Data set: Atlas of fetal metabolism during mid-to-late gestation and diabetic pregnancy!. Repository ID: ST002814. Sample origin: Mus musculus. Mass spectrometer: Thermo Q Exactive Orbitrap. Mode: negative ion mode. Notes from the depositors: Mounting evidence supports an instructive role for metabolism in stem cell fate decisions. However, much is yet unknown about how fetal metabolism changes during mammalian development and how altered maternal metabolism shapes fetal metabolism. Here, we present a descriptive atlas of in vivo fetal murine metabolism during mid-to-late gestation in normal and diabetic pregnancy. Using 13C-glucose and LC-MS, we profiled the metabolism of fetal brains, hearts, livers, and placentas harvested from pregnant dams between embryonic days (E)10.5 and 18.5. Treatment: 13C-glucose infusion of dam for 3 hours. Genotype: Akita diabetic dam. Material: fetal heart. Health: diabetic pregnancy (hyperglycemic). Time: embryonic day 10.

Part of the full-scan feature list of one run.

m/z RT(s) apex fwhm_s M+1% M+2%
767.7469 1093 2.4e5 24 - -
661.4465 1093 2.4e5 15 - -
388.9048 1093 2.4e5 34 - -
347.8165 1093 2.4e5 15 - -
754.4146 1093 2.3e5 21 - -
184.9388 1093 2.3e5 50 - -
294.8342 1093 2.3e5 30 - -
732.4257 1093 2.3e5 24 - -
335.0587 1093 2.2e5 31 - -
100.9700 1093 2.2e5 34 - -
188.9536 1093 2.1e5 34 - -
83.7240 1093 1.9e5 37 - -
546.8017 1093 1.9e5 40 - -
207.0279 1093 1.8e5 37 - -
163.0139 1093 1.8e5 40 - -
99.0412 1093 1.7e5 53 - -
144.9555 1093 1.7e5 46 - -
73.9754 1093 1.6e5 24 - -
162.9033 1093 1.6e5 50 - -
122.9565 1093 1.6e5 46 - -
141.0212 1093 1.6e5 28 - -
122.9860 1093 1.5e5 18 - -
149.9770 1093 1.5e5 46 - -
294.9348 1093 1.5e5 31 - -
279.9283 1093 1.4e5 27 - -
70.3110 1093 1.4e5 15 - -
142.9946 1093 1.3e5 30 - -
352.8609 1093 1.3e5 22 - -
171.9839 1093 1.2e5 27 - -
161.9745 1096 5.1e5 18 - -
716.7858 1096 5.0e5 27 - -
537.8305 1096 4.9e5 30 - -
250.9390 1096 4.1e5 43 - -
886.7223 1096 4.0e5 15 - -
663.8043 1096 4.0e5 18 - -
683.7716 1096 3.5e5 21 - -
746.7524 1096 3.4e5 24 - -
143.0311 1096 3.1e5 30 - -
122.9790 1096 2.8e5 12 - -
758.7792 1096 2.8e5 24 - -
73.9763 1096 2.7e5 24 - -
739.4247 1096 2.6e5 21 122 -
377.9003 1096 2.6e5 12 - -
100.2171 1096 2.6e5 34 - -
648.1157 1096 2.6e5 21 - -
724.7708 1096 2.5e5 24 - -
162.9532 1096 2.4e5 46 - -
972.6781 1096 2.4e5 18 - -
140.9582 1096 2.3e5 43 - -
388.8857 1096 2.3e5 28 - -
610.8217 1096 2.2e5 21 - -
750.2596 1096 2.1e5 18 - -
743.2550 1096 1.9e5 18 - -
860.3768 1096 1.9e5 25 - -
705.7953 1096 1.8e5 27 - -
180.9249 1096 1.8e5 40 - -
241.9207 1096 1.8e5 24 - -
984.1679 1096 1.7e5 18 - -
290.9316 1096 1.7e5 40 - -
79.8621 1096 1.7e5 24 - -
167.0133 1096 1.6e5 47 - -
761.2511 1096 1.6e5 28 - -
376.8848 1096 1.6e5 21 - -
789.7767 1096 1.5e5 28 - -
82.0851 1096 1.5e5 15 - -
747.7863 1096 1.5e5 21 - -
215.9493 1096 1.3e5 31 - -
86.9714 1096 1.1e5 15 - -
400.8885 1099 5.1e5 34 - -
621.8127 1099 5.1e5 30 - -
838.0548 1099 4.8e5 21 - -
465.8540 1099 4.7e5 34 - -
431.8669 1099 4.7e5 30 - -
792.2388 1099 4.7e5 21 60 -
495.8395 1099 4.5e5 28 - -
100.9805 1099 4.5e5 44 - -
825.2240 1099 4.4e5 21 - -
79.8634 1099 4.1e5 27 - -
833.7411 1099 4.1e5 24 - -
182.9875 1099 4.0e5 56 - -
270.9781 1099 4.0e5 43 - -
555.8233 1099 3.7e5 30 - -
334.8785 1099 3.6e5 43 - -
91.2428 1099 3.6e5 34 - -
919.6954 1099 3.5e5 21 - -
822.7504 1099 3.4e5 21 - -
420.8627 1099 3.4e5 27 - -
416.8979 1099 3.4e5 37 - -
125.9794 1099 3.3e5 27 - -
527.3281 1099 3.2e5 24 61 -
166.9485 1099 3.1e5 50 - -
347.9572 1099 3.0e5 27 - -
817.3948 1099 3.0e5 28 - -
708.2693 1099 2.9e5 21 - -
408.8821 1099 2.8e5 27 - -
482.8692 1099 2.8e5 30 - -
704.1040 1099 2.8e5 15 - -
898.2060 1099 2.6e5 18 - -
91.6359 1099 2.6e5 30 - -
480.8506 1099 2.6e5 27 - -
690.2724 1099 2.5e5 24 - -
334.9218 1099 2.4e5 43 - -
84.9892 1099 2.3e5 43 - -
782.0739 1099 2.2e5 24 - -
367.9585 1099 2.2e5 28 - -
211.9517 1099 2.1e5 33 - -
99.0048 1099 2.1e5 37 - -
473.8574 1099 2.1e5 30 - -
355.9001 1099 2.1e5 28 - -
931.1878 1099 2.0e5 18 - -
199.9542 1099 2.0e5 40 - -
76.1981 1099 1.9e5 18 - -
506.7915 1099 1.8e5 21 - -
85.7503 1099 1.6e5 12 - -
312.9736 1099 1.5e5 34 - -
196.9546 1099 1.4e5 40 - -
506.9548 1099 1.3e5 24 - -
294.8704 1099 1.3e5 24 - -
325.9026 1099 1.3e5 24 - -
180.9595 1102 5.1e5 43 - -
186.9708 1102 4.9e5 46 - -
109.9844 1102 4.6e5 34 - -
122.9698 1102 4.5e5 56 - -
286.9243 1102 3.6e5 30 - -
227.9469 1102 3.4e5 24 - -
143.9899 1102 2.9e5 30 - -
261.9171 1102 2.9e5 28 - -
845.2225 1102 2.8e5 24 91 -
143.0058 1102 2.8e5 27 - -
206.9814 1102 2.5e5 37 - -
347.9069 1102 2.4e5 24 - -
697.2782 1102 2.4e5 21 - -
367.8571 1102 2.3e5 24 - -
184.9945 1102 2.2e5 56 - -
188.9230 1102 2.1e5 37 - -
144.9933 1102 2.0e5 27 - -
719.0931 1102 2.0e5 28 - -
269.9580 1102 2.0e5 34 - -
248.9960 1102 1.9e5 43 - -
816.0805 1102 1.9e5 21 - -
339.3950 1102 1.8e5 30 - -
944.0190 1102 1.6e5 34 - -
72.7550 1102 1.4e5 18 - -
100.9718 1105 4.7e5 40 - -
124.0000 1105 4.4e5 46 - -
228.9564 1105 4.0e5 50 - -
202.9513 1105 3.6e5 40 - -
188.8683 1105 3.5e5 40 - -
228.9460 1105 3.5e5 43 - -
100.9570 1105 3.3e5 56 - -
400.6520 1105 1.8e5 15 - -
595.8156 1105 1.6e5 24 - -
122.9758 1105 1.5e5 22 - -
357.9065 1105 1.5e5 40 - -
184.8994 1105 1.3e5 53 - -
185.0332 1105 1.2e5 47 - -
122.9623 1109 5.1e5 18 - -
162.9351 1109 4.0e5 43 - -
122.9293 1109 3.8e5 31 - -
228.9801 1109 2.3e5 43 - -
166.9500 1109 2.2e5 19 - -
323.9041 1109 2.1e5 34 - -
294.7671 1109 1.8e5 15 - -
165.0131 1109 1.6e5 50 - -
140.9709 1109 1.4e5 31 - -
294.9740 1109 1.3e5 34 - -
166.8984 1109 1.3e5 19 - -
587.7949 1111 4.5e5 15 - -
166.9317 1111 3.8e5 47 - -
726.7454 1111 3.4e5 22 - -
640.7761 1111 3.3e5 12 - -
392.8796 1111 2.8e5 19 - -
122.9847 1111 2.4e5 43 - -
188.9745 1111 2.3e5 33 - -
166.9814 1111 2.1e5 28 - -
100.9982 1111 1.8e5 46 - -
200.9560 1111 1.4e5 48 - -
162.9877 1111 1.1e5 27 - -
461.8358 1115 4.1e5 15 - -
693.7596 1115 3.4e5 25 - -
668.7614 1115 2.8e5 19 - -
409.3555 1115 2.8e5 19 - -
100.9883 1115 2.7e5 53 - -
376.3697 1115 2.4e5 16 - -
779.7276 1115 2.3e5 12 - -
339.8979 1115 2.1e5 19 - -
397.8622 1115 2.0e5 16 - -
609.7905 1115 1.9e5 15 - -
123.0035 1115 1.8e5 28 - -
595.7821 1115 1.5e5 19 - -
384.8928 1118 5.0e5 28 - -
302.8897 1118 3.9e5 25 - -
188.9125 1118 2.8e5 28 - -
100.9760 1118 2.8e5 53 - -
424.8856 1118 2.5e5 22 - -
286.9158 1118 2.3e5 28 - -
606.7866 1118 2.0e5 25 - -
399.8618 1118 1.8e5 26 - -
490.8563 1118 1.7e5 16 - -
681.7500 1118 1.7e5 13 - -
564.7957 1118 1.4e5 19 - -
502.8221 1118 9.2e4 19 - -
584.8043 1118 7.7e4 19 - -
318.9212 1121 5.1e5 32 - -
856.6705 1121 3.9e5 19 - -
269.9002 1121 2.4e5 32 - -
469.8220 1121 2.2e5 16 - -
962.6344 1121 2.1e5 16 - -
166.9337 1121 1.7e5 13 - -
465.8334 1121 1.6e5 25 - -
684.7344 1121 1.5e5 19 - -
478.8404 1121 1.3e5 22 - -
415.8563 1121 1.1e5 16 - -
140.9590 1121 1.1e5 26 - -
752.7050 1121 7.3e4 13 - -
858.6708 1121 7.1e4 16 - -
359.8694 1124 4.8e5 29 - -
750.7065 1124 4.1e5 19 - -
456.8569 1124 3.7e5 26 - -
622.7603 1124 2.1e5 19 - -
872.6445 1124 2.1e5 23 - -
309.8924 1124 1.9e5 26 - -
540.7766 1124 1.6e5 26 - -
477.8093 1124 1.3e5 23 - -
244.9180 1124 1.3e5 26 - -
350.8933 1124 1.2e5 23 - -
417.3423 1124 1.2e5 16 - -
244.8918 1124 1.1e5 26 - -
266.9283 1124 1.0e5 38 - -
583.7729 1124 1.0e5 26 - -
284.8975 1124 8.3e4 32 - -
728.7246 1124 7.9e4 19 - -
161.9560 1127 5.0e5 33 - -
266.9129 1127 4.0e5 30 - -
371.8453 1127 3.6e5 23 29 -
204.9458 1127 2.5e5 23 - -
391.8413 1127 2.1e5 20 - -
766.6801 1127 2.1e5 23 - -
204.9221 1127 2.0e5 20 - -
375.8433 1127 1.9e5 23 - -
204.9205 1127 1.7e5 26 - -
518.7943 1127 1.1e5 23 - -
364.3604 1127 1.1e5 16 - -
138.9341 1127 1.1e5 16 - -
272.9003 1127 1.0e5 23 - -
204.8345 1127 1.0e5 23 - -
415.8357 1127 1.0e5 20 - -
180.9309 1127 9.4e4 26 - -
494.8142 1127 9.4e4 20 - -
580.7690 1127 8.7e4 16 - -
211.9562 1127 8.6e4 29 - -
134.9840 1127 8.6e4 47 - -
261.9501 1127 8.5e4 26 - -
252.9497 1127 8.4e4 16 - -
390.8490 1127 7.6e4 20 - -
138.8963 1127 7.3e4 23 - -
116.9242 1127 6.1e4 20 - -
388.8507 1130 5.1e5 30 - -
282.8868 1130 4.7e5 29 - -
554.7518 1130 4.6e5 23 - -
106.9923 1130 3.6e5 36 - -
532.7699 1130 3.3e5 23 - -
660.7162 1130 2.7e5 20 - -
269.8793 1130 2.7e5 26 - -
594.7445 1130 2.3e5 23 - -
472.8316 1130 2.2e5 26 - -
238.8969 1130 1.8e5 29 - -
638.7342 1130 1.5e5 20 - -
181.9460 1130 1.5e5 26 - -
244.8627 1130 1.3e5 29 - -
203.9281 1130 1.3e5 30 - -
163.9353 1130 1.2e5 33 - -
278.8508 1130 1.2e5 23 - -
481.8069 1130 1.2e5 20 - -
782.6543 1130 1.0e5 23 - -
141.9721 1130 9.9e4 33 - -
180.9508 1130 9.6e4 33 - -
888.6172 1130 9.5e4 20 - -
534.7683 1130 9.4e4 20 - -
488.8063 1130 9.3e4 23 - -
155.9852 1130 8.7e4 26 - -
296.9394 1130 8.5e4 29 - -
190.9748 1130 8.2e4 26 - -
490.7789 1130 7.7e4 23 - -
220.9436 1130 7.1e4 23 - -
224.9208 1130 6.3e4 20 - -
596.7427 1130 6.1e4 23 - -
662.7152 1130 6.1e4 20 - -
599.7473 1130 5.6e4 30 - -
994.5819 1130 5.4e4 30 - -
428.8045 1130 5.2e4 16 - -
904.5919 1130 5.0e4 37 - -
488.7805 1134 4.3e5 23 - -
404.8245 1134 2.7e5 26 - -
216.9147 1134 2.6e5 30 - -
244.9302 1134 2.5e5 33 - -
426.8061 1134 2.5e5 26 - -
204.8807 1134 2.4e5 33 - -
200.9022 1134 2.3e5 33 - -
344.8610 1134 2.2e5 23 - -
464.7616 1134 2.2e5 23 - -
125.0028 1134 2.1e5 36 - -
344.8220 1134 2.1e5 23 - -
309.8716 1134 2.0e5 26 - -
384.8146 1134 2.0e5 23 - -
138.9219 1134 1.8e5 30 - -
570.7258 1134 1.8e5 20 - -
115.9740 1134 1.7e5 33 - -
379.8325 1134 1.5e5 20 - -
158.9487 1134 1.5e5 33 - -
548.7440 1134 1.2e5 20 - -
676.6899 1134 1.1e5 26 - -
440.8011 1134 1.0e5 37 - -
556.7499 1134 9.6e4 23 - -
150.9821 1134 9.5e4 26 - -
412.8305 1134 9.2e4 23 - -
182.9025 1134 8.5e4 23 - -
298.8606 1134 8.3e4 27 - -
700.7079 1134 7.8e4 20 - -
466.7600 1134 6.8e4 17 - -
510.7879 1134 6.2e4 16 - -
284.8848 1134 5.7e4 26 - -
285.8530 1134 5.7e4 13 - -
100.9771 1134 5.0e4 23 - -
230.9291 1134 4.8e4 23 - -
224.8825 1134 4.8e4 20 - -
236.8601 1137 4.5e5 30 - -
320.8424 1137 4.3e5 26 - -
74.9664 1137 2.1e5 44 - -
260.9048 1137 1.9e5 33 - -
156.9121 1137 1.4e5 33 - -
101.0117 1137 1.2e5 27 - -
138.9345 1137 1.1e5 23 - -
138.9588 1137 1.1e5 33 - -
504.7545 1137 1.0e5 20 - -
203.9070 1137 1.0e5 26 - -
398.7904 1137 9.8e4 20 - -
360.8349 1137 8.5e4 16 - -
322.8403 1137 8.0e4 26 - -
116.9538 1137 7.8e4 41 - -
610.7183 1137 7.5e4 16 - -
98.9471 1137 6.0e4 13 - -
194.9067 1137 5.5e4 26 - -
116.9916 1137 5.3e4 23 - -
654.7074 1137 5.1e4 17 - -
159.9639 1137 5.1e4 30 - -
134.9686 1137 4.2e4 23 - -
182.9546 1141 1.2e5 119 - -
238.8583 1141 1.1e5 23 - -
138.9355 1141 8.6e4 13 - -
97.9823 1141 7.7e4 37 - -
172.9247 1141 7.5e4 23 - -
216.9301 1141 6.0e4 30 - -
250.0358 1141 5.2e4 30 - -
218.9129 1141 4.3e4 16 - -
85.0103 1141 3.7e4 17 - -
206.0455 1144 5.5e4 27 - -
262.9029 1144 3.6e4 31 - -
100.9960 1147 1.8e5 20 - -
116.9716 1147 1.2e5 36 - -
116.9454 1147 7.1e4 27 - -
140.9642 1147 4.5e4 24 - -
116.9410 1147 3.0e4 24 - -
119.0002 1147 2.4e4 17 - -
100.9949 1150 1.5e5 17 - -
100.9888 1150 3.7e4 17 - -
744.6976 1154 1.8e4 13 - -
116.9737 1157 5.8e4 21 - -
920.5661 1157 2.3e4 24 - -
615.7211 1157 1.7e4 14 - -
501.7705 1161 2.7e4 28 - -
387.8194 1161 1.8e4 21 - -
182.9344 1164 7.1e4 32 - -
166.0499 1164 3.1e4 38 - -
814.6019 1164 2.6e4 28 - -
101.9794 1164 1.8e4 68 - -
792.6202 1164 1.5e4 25 - -
457.7745 1164 1.4e4 14 - -
612.7156 1164 1.4e4 25 - -
117.9533 1164 1.3e4 28 - -
184.8933 1164 1.2e4 28 - -
183.0293 1168 3.2e4 45 - -
670.6826 1168 2.7e4 32 - -
400.7888 1168 2.6e4 32 - -
708.6376 1168 2.5e4 25 - -
266.0099 1168 2.5e4 64 - -
456.7753 1168 2.4e4 39 - -
626.6920 1168 1.8e4 25 - -
936.5410 1168 1.8e4 25 - -
178.9020 1168 1.5e4 221 - -
429.8070 1168 1.4e4 39 - -
564.7187 1171 5.7e4 28 - -
182.9559 1171 5.7e4 120 - -
586.7001 1171 5.0e4 28 - -
182.8968 1171 3.7e4 35 - -
602.6739 1171 3.3e4 25 - -
504.7809 1171 2.4e4 36 - -
520.7279 1171 2.4e4 28 - -
830.5769 1171 2.3e4 21 - -
686.6560 1171 2.2e4 25 - -
